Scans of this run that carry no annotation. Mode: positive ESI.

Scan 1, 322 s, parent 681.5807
strong (>30%): 115.0553 351.2909 352.2812 369.3030 681.5790
medium (5-30%): 70.0256 116.0399 116.0583 150.9801 159.0487 237.2015 305.2827 311.2843 333.2834 353.2851 370.3048 387.3102
weak (<5%): 113.0381 121.0695

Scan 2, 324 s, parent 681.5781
strong (>30%): 115.0554 351.2914 369.3042 681.5786
medium (5-30%): 116.0396 133.0680 141.0370 159.0505 237.2028 333.2782 334.2836 352.2723 370.3095 387.3112
weak (<5%): 70.0256 113.0411 148.9849 168.9949 305.2870 353.2743

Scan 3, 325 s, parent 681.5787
strong (>30%): 115.0551 351.2911 352.2794 369.3011 681.5742
medium (5-30%): 116.0412 133.0686 141.0397 159.0510 237.2050 243.1178 254.2274 333.2804 353.2789 370.3010 387.3133
weak (<5%): 70.0261 97.0669 168.9918 305.2818 371.2982 388.3131 389.3262 622.0293

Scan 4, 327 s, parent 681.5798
strong (>30%): 115.0555 351.2891 352.2814 369.2996 681.5739
medium (5-30%): 70.0270 116.0395 116.0573 133.0682 159.0521 237.2023 254.2322 333.2771 353.2707 370.3033
weak (<5%): 230.0951 305.2838 334.2881 371.2979 387.3162

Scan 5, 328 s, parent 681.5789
strong (>30%): 115.0551 351.2896 352.2758 369.3002 681.5790
medium (5-30%): 70.0261 97.0439 116.0396 133.0670 159.0506 237.2047 254.2272 333.2782 353.2749 370.3021 371.3008 387.3103
weak (<5%): 113.0389 135.0893 311.2880 455.2007 679.4378

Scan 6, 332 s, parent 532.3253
strong (>30%): 311.2813
medium (5-30%): 102.0571 312.2863 408.3400 532.3286
weak (<5%): 156.9912 229.1372 529.3392

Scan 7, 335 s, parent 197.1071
strong (>30%): 70.0254 98.0263 124.0827 154.0479
medium (5-30%): 72.0424 91.0197 100.0427 141.1107 153.0394 169.1098 197.1052
weak (<5%): 99.0303

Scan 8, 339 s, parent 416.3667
strong (>30%): 132.0730 311.2815 312.2849
medium (5-30%): 114.0596 133.0757 416.3672
weak (<5%): 86.0590 88.0394 119.0543 150.0858

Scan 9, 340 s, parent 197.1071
strong (>30%): 98.0262 124.0823 154.0472 169.1093
medium (5-30%): 70.0262 72.0426 100.0418 126.0495 141.1098 152.0788 153.0388 155.0498 170.1116 195.0887 197.1082

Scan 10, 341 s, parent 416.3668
strong (>30%): 132.0732 311.2822
medium (5-30%): 114.0608 119.0546 120.0521 133.0774 150.0857 251.0286 312.2844 416.3653
weak (<5%): 313.2862

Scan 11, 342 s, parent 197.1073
strong (>30%): 70.0271 98.0274 154.0469 169.1089 197.1066
medium (5-30%): 68.0090 72.0418 100.0422 121.0460 124.0823 125.0414 135.0632 137.0451 141.1102 153.0404 155.0522 180.0802 195.0913

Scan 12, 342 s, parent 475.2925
strong (>30%): 251.0301 307.0967 363.1616
medium (5-30%): 252.0325 308.1009 364.1653
weak (<5%): 325.1064 419.2275

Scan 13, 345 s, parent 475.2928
strong (>30%): 251.0303 307.0972 363.1628
medium (5-30%): 252.0310 308.0995 364.1660 419.2248
weak (<5%): 269.0414 309.1017 325.1080 420.2363

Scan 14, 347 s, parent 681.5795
strong (>30%): 115.0557 351.2906 352.2795 369.3024 681.5802
medium (5-30%): 70.0261 116.0385 116.0578 133.0681 159.0545 237.2039 333.2783 353.2823 370.3065 511.3965
weak (<5%): 135.0879 141.0372 184.0528 305.2810 334.2813 387.3138 388.3218

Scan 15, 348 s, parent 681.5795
strong (>30%): 115.0552 351.2900 369.3027 681.5767
medium (5-30%): 70.0265 116.0398 116.0588 133.0691 159.0496 237.2027 333.2803 334.2834 352.2782 353.2799 370.3060 387.3143
weak (<5%): 141.0385 371.3028 511.3973

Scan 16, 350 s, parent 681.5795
strong (>30%): 115.0552 351.2906 352.2770 369.3007 681.5796
medium (5-30%): 70.0262 116.0402 133.0698 159.0503 237.2065 333.2785 353.2809 370.3034
weak (<5%): 116.0581 135.0869 141.0377 254.2288 305.2827 334.2811 371.3049 387.3128 388.3132 668.4666

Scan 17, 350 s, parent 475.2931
strong (>30%): 251.0290 307.0966 363.1624
medium (5-30%): 252.0325 308.1015 364.1648
weak (<5%): 147.0897 269.0405 365.1658 419.2206 473.3307

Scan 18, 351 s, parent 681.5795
strong (>30%): 115.0554 351.2896 352.2805 369.3018 681.5784
medium (5-30%): 70.0265 116.0393 116.0578 133.0685 159.0511 333.2795 353.2784 370.3031 668.4594
weak (<5%): 113.0390 135.0890 141.0396 141.9993 237.2022 254.2346 305.2839 334.2830 371.3106 387.3151 511.3959 663.5633

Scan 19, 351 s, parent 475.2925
strong (>30%): 251.0307 307.0962 363.1621
medium (5-30%): 252.0364 308.0984 364.1659
weak (<5%): 147.0893 269.0421 309.1019 325.0992 365.1767 420.2291

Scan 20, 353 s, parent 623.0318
strong (>30%): 477.9847 540.0040 558.0150 623.0309
medium (5-30%): 269.9222 289.9287 331.9426 351.9512 393.9630 413.9699 415.9647 455.9821 457.9794 475.9895 541.0057
weak (<5%): 125.9625 287.9329 290.9137 291.9246 329.9459 333.9374 353.9460 373.9561 395.9591 478.9806

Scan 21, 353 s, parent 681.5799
strong (>30%): 115.0553 351.2908 352.2770 369.3019 681.5809
medium (5-30%): 70.0260 116.0399 133.0681 159.0522 333.2795 353.2784 370.3056 387.3165 678.4849
weak (<5%): 83.0479 114.0241 116.0580 141.0376 158.0555 160.0532 237.2015 254.2342 305.2851 309.2724 371.3048 622.3425 668.4678

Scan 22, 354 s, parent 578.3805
strong (>30%): 437.3571 438.3590
medium (5-30%): 95.0507 99.0465 265.2381 308.2857 439.3640
weak (<5%): 71.0485 81.0326 109.0691 135.0869 163.1228 173.0936 247.2279 266.2420 519.2629

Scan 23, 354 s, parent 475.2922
strong (>30%): 251.0301 307.0969 363.1628
medium (5-30%): 252.0337 308.0987 364.1653
weak (<5%): 147.0879 253.0357 419.2247 420.2337

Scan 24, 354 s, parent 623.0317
strong (>30%): 477.9854 540.0035 558.0160 623.0316
medium (5-30%): 289.9301 331.9426 351.9499 353.9459 393.9627 413.9697 415.9661 455.9821 457.9775 475.9892 541.0059
weak (<5%): 125.9620 245.9203 269.9219 287.9335 290.9138 291.9254 311.9357 329.9473 333.9357 352.9353 373.9567 395.9592 478.9830

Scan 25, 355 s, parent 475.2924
strong (>30%): 251.0295 307.0969 363.1625
medium (5-30%): 252.0322 308.1024 364.1631 419.2238
weak (<5%): 365.1753 420.2260

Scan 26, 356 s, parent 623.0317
strong (>30%): 477.9852 540.0035 558.0148 623.0319
medium (5-30%): 289.9295 331.9429 351.9496 353.9472 373.9536 393.9624 413.9694 415.9653 455.9826 457.9781 475.9890 541.0074
weak (<5%): 125.9623 269.9224 274.9170 287.9345 290.9138 291.9264 329.9474 333.9381 395.9589 478.9828

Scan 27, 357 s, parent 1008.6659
strong (>30%): 441.2637 455.3052 568.3929 685.4503 686.4542 1008.6664
medium (5-30%): 86.0603 199.1582 227.1561 229.0995 245.1687 324.2048 328.1758 342.2139 360.2020 437.2937 442.2687 550.3848 554.3522 569.3954 572.3624 649.4515 667.4590 668.4584 683.4243 687.4571 895.5818 990.6606

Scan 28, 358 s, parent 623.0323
strong (>30%): 477.9856 540.0038 558.0151 623.0320
medium (5-30%): 184.0508 289.9299 331.9431 351.9500 393.9633 413.9707 415.9655 455.9818 457.9789 475.9898 541.0062
weak (<5%): 269.9225 291.9250 353.9455

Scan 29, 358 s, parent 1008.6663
strong (>30%): 441.2663 455.3053 568.3934 685.4515 686.4573 1008.6659
medium (5-30%): 86.0609 199.1603 227.1575 229.0991 245.1689 324.2056 326.2324 328.1781 342.2145 360.2040 437.2974 442.2696 459.2788 550.3860 554.3549 569.3912 667.4564 683.4235 687.4608 782.4934 895.5778 990.6560

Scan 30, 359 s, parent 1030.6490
strong (>30%): 1030.6482
weak (<5%): 917.5555

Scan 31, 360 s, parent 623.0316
strong (>30%): 477.9841 540.0038 558.0143 623.0311
medium (5-30%): 184.0505 289.9294 331.9434 351.9494 393.9625 413.9699 415.9657 455.9808 457.9787 475.9895 541.0066
weak (<5%): 287.9335 373.9542 478.9821

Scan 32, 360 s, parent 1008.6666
strong (>30%): 441.2661 455.3080 568.3942 685.4511 686.4526 1008.6635
medium (5-30%): 86.0613 199.1600 227.1566 229.1001 245.1703 324.2050 326.2318 328.1746 342.2104 360.2028 395.2587 437.2975 442.2673 459.2761 550.3835 554.3555 569.3959 649.4525 667.4566 683.4273 895.5806 990.6573

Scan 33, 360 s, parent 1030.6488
strong (>30%): 1030.6499
weak (<5%): 483.2298

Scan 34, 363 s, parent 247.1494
strong (>30%): 124.0564
medium (5-30%): 98.0258 103.0224 107.0279 120.0523 125.0601 148.0605 154.0475 165.0869 189.0883
weak (<5%): 172.0893 245.1101

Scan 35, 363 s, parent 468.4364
strong (>30%): 311.2821 368.3437 369.3447 468.4351
medium (5-30%): 102.0587 171.0418 188.0457 312.2842 328.3094 370.3491

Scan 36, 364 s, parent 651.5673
strong (>30%): 115.0552 351.2892 369.3012
medium (5-30%): 70.0268 116.0398 147.0482 237.2026 244.1127 283.2516 333.2782 352.2735 353.2785 370.3052 371.2961 387.3096 388.3143 397.3421 633.5499 651.5701
weak (<5%): 133.0704

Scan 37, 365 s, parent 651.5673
strong (>30%): 115.0553 351.2904 352.2859 651.5630
medium (5-30%): 95.0511 116.0399 159.0513 237.2036 239.1410 244.1113 333.2798 334.2831 353.2693 369.3016 370.3092 387.3131 397.3347 483.2326

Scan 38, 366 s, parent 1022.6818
strong (>30%): 441.2671 685.4502 686.4534 1022.6800
medium (5-30%): 86.0610 199.1595 201.1034 227.1572 245.1693 326.2324 328.1764 338.2224 342.1893 356.2330 360.2023 395.2577 442.2679 451.3120 459.2760 469.3222 554.3532 564.4013 582.4100 667.4422 681.4831 909.5987 994.6866 1004.6721

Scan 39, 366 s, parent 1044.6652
strong (>30%): 1044.6642

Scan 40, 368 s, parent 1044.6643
strong (>30%): 1044.6639

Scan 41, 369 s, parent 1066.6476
strong (>30%): 1066.6451
medium (5-30%): 1044.6528 1048.6304
weak (<5%): 724.4586 1045.6674 1049.6423 1062.6378 1063.5238

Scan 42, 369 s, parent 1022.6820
strong (>30%): 441.2650 469.3227 582.4099 685.4501 686.4531 1022.6814
medium (5-30%): 86.0606 199.1593 227.1565 229.1004 245.1685 328.1747 338.2221 342.1918 356.2334 360.2034 442.2684 451.3115 459.2756 554.3529 564.3992 583.4135 667.4401 681.4798 697.4401 909.5972 994.6825 1004.6702

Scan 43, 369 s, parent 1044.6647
strong (>30%): 1044.6633

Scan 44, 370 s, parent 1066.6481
strong (>30%): 1066.6467
medium (5-30%): 1048.6344
weak (<5%): 1044.6538 1045.6667 1046.6682 1049.6389 1062.6312 1063.6295

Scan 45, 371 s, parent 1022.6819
strong (>30%): 441.2646 469.3232 685.4511 686.4542 1022.6822
medium (5-30%): 86.0608 199.1593 227.1563 229.0997 245.1690 328.1754 338.2209 342.1917 356.2331 360.2037 442.2679 451.3111 470.3269 554.3536 564.4001 572.3672 582.4095 583.4134 667.4440 681.4809 697.4398 909.5931 1004.6718

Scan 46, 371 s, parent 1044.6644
strong (>30%): 1044.6636
weak (<5%): 707.4288 800.4834

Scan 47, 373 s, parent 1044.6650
strong (>30%): 1044.6653
weak (<5%): 707.4399 931.5897

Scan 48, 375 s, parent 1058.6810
strong (>30%): 1058.6793
weak (<5%): 707.4424

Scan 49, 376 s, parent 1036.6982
strong (>30%): 441.2649 685.4509 686.4543 1036.6971
medium (5-30%): 86.0606 199.1597 227.1569 229.0998 245.1695 328.1760 342.1924 352.2390 360.2025 370.2501 442.2678 465.3275 483.3388 554.3533 578.4152 596.4262 597.4301 667.4388 687.4582 695.4972 711.4557 923.6128 1018.6885 1019.6884

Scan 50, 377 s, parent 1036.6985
strong (>30%): 227.1572 441.2656 483.3389 596.4277 685.4509 686.4539 1036.6976
medium (5-30%): 86.0608 199.1599 229.1001 245.1690 328.1762 342.1930 352.2392 360.2036 370.2503 442.2687 459.2765 465.3283 554.3541 578.4156 597.4301 667.4400 695.4971 711.4552 923.6105 1008.7043 1018.6872

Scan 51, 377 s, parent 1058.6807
strong (>30%): 1058.6796
weak (<5%): 707.4374

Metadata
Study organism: Skin microbe isolates
Acquired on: impact HD
Preparation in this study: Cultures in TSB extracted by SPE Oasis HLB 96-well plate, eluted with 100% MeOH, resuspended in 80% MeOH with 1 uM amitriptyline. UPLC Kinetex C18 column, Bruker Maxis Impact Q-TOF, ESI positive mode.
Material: culture extract of skin isolate
Medium: TSB
Extract: SPE HLB, 100% MeOH elution
Setting: human skin isolate
Study: Human Skin Microbiome Isolates
Keywords: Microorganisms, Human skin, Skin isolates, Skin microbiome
